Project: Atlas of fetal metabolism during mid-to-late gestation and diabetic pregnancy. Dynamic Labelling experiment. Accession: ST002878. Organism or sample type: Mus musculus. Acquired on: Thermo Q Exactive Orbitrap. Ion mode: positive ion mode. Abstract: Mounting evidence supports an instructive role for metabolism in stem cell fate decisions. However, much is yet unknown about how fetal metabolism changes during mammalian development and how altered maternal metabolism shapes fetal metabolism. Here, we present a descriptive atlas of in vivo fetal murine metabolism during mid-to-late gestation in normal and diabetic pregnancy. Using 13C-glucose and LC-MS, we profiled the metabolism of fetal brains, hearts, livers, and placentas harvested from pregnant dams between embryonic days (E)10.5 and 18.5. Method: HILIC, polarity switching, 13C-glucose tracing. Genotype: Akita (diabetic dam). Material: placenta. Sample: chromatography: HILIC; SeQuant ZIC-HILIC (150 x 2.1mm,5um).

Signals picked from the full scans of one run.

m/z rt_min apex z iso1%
678.7676 25.68 3.9e3 - -
286.2731 25.68 2.7e3 - -
888.7370 25.68 2.5e3 - -
910.7182 25.74 3.8e3 - -
665.8172 25.74 3.7e3 - -
552.3876 25.74 3.2e3 - -
103.9557 25.74 2.6e3 - -
112.1079 25.80 2.7e4 - -
128.9378 25.80 7.9e3 - -
403.8843 25.80 2.4e3 - -
130.1587 25.85 3.8e4 - -
234.9290 25.85 6.0e3 - -
112.0989 25.85 4.6e3 - -
793.7632 25.85 3.9e3 - -
128.9653 25.85 3.3e3 - -
299.3046 25.85 3.1e3 - -
96.0786 25.85 3.0e3 - -
129.1270 25.85 2.8e3 - -
230.2469 25.92 2.0e4 - -
128.9698 25.92 6.8e3 - -
398.8834 25.92 2.8e3 - -
112.1082 25.97 3.1e4 - -
667.7905 25.97 7.0e3 - -
762.7627 25.97 4.6e3 - -
623.8264 25.97 3.4e3 - -
813.7729 25.97 3.3e3 - -
573.9493 25.97 2.9e3 - -
133.0856 25.97 2.7e3 - -
815.7451 25.97 2.6e3 - -
370.1843 25.97 2.5e3 - -
95.0857 26.03 7.7e4 - -
112.0952 26.03 3.1e3 - -
130.0648 26.03 3.0e3 - -
140.0693 26.03 2.7e3 - -
331.0007 26.03 2.4e3 - -
751.7714 26.09 5.1e3 - -
711.7524 26.09 4.3e3 - -
866.7568 26.09 3.9e3 - -
112.0506 26.09 2.9e3 - -
275.2570 26.09 2.8e3 - -
319.9027 26.09 2.6e3 - -
300.2004 26.09 2.3e3 - -
112.1146 26.14 6.5e4 1 11
594.8000 26.14 7.6e3 - -
884.7887 26.14 3.8e3 - -
253.1785 26.14 3.2e3 - -
194.0974 26.14 3.0e3 - -
209.1529 26.14 2.7e3 - -
154.0437 26.14 2.3e3 - -
90.0916 26.20 3.5e4 - -
440.8278 26.20 2.7e3 - -
835.7538 26.26 3.1e3 - -
128.8361 26.26 3.0e3 - -
593.8284 26.26 2.9e3 - -
554.8119 26.26 2.8e3 - -
163.0383 26.26 2.4e3 - -
128.1431 26.26 2.2e3 - -
848.7173 26.32 3.7e3 - -
157.0854 26.32 2.7e3 - -
223.0955 26.32 2.3e3 - -
90.0916 26.38 3.4e4 - -
128.9737 26.38 3.8e3 - -
314.1780 26.38 3.1e3 - -
593.8047 26.38 3.0e3 - -
238.1791 26.38 2.8e3 - -
393.4425 26.38 2.6e3 - -
398.8837 26.38 2.5e3 - -
950.7350 26.44 4.0e3 - -
488.4149 26.44 3.6e3 - -
203.1828 26.49 3.3e3 - -
228.1224 26.49 2.7e3 - -
700.7634 26.55 3.1e3 - -
99.0805 26.55 2.5e3 - -
157.1217 26.55 2.4e3 - -
130.1586 26.60 5.5e4 - -
202.2157 26.60 7.8e3 - -
572.8027 26.60 4.5e3 - -
751.7718 26.60 3.6e3 - -
144.0806 26.60 3.5e3 - -
251.1995 26.60 2.5e3 - -
448.8486 26.66 3.6e3 - -
360.3221 26.66 3.4e3 - -
932.6995 26.66 3.3e3 - -
102.9744 26.66 2.8e3 - -
115.0503 26.66 2.5e3 - -
112.0507 26.66 2.5e3 - -
128.9484 26.72 5.8e4 - -
729.7901 26.72 4.0e3 - -
188.0264 26.72 2.9e3 - -
304.2987 26.77 4.0e3 - -
114.1125 26.77 2.5e3 - -
200.2002 26.77 2.2e3 - -
112.1080 26.83 3.2e4 - -
143.0808 26.83 2.5e3 - -
253.1787 26.83 2.3e3 - -
446.4245 26.89 3.0e3 - -
280.2624 26.89 2.9e3 - -
361.0319 26.89 2.7e3 - -
837.7270 26.94 2.4e3 - -
539.8450 26.94 2.4e3 - -
130.1586 27.00 5.9e4 - -
678.7793 27.00 3.3e3 - -
238.1790 27.00 2.8e3 - -
244.1322 27.00 2.3e3 - -
824.7618 27.06 3.7e3 - -
398.8832 27.06 3.4e3 - -
250.1768 27.06 3.0e3 - -
261.1585 27.06 2.8e3 - -
156.1377 27.11 3.6e3 - -
212.9351 27.11 3.3e3 - -
165.1017 27.11 2.9e3 - -
793.7629 27.11 2.8e3 - -
138.0548 27.17 2.9e3 - -
173.1360 27.17 2.7e3 - -
194.0975 27.23 3.4e3 - -
213.0354 27.23 2.4e3 - -
164.1357 27.29 2.6e3 - -
88.0396 27.29 2.6e3 - -
544.8194 27.29 2.5e3 - -
223.1684 27.29 2.2e3 - -
130.1586 27.34 7.1e4 - -
280.1611 27.34 2.8e3 - -
270.8936 27.34 2.7e3 - -
291.1689 27.34 2.7e3 - -
460.8390 27.40 2.4e3 - -
166.1068 27.40 2.1e3 - -
126.1022 27.40 1.9e3 - -
778.7296 27.46 2.1e3 - -
112.1082 27.51 2.8e4 - -
209.1529 27.57 2.7e3 - -
154.0438 27.57 2.5e3 - -
392.2857 27.57 2.4e3 - -
188.0264 27.57 2.3e3 - -
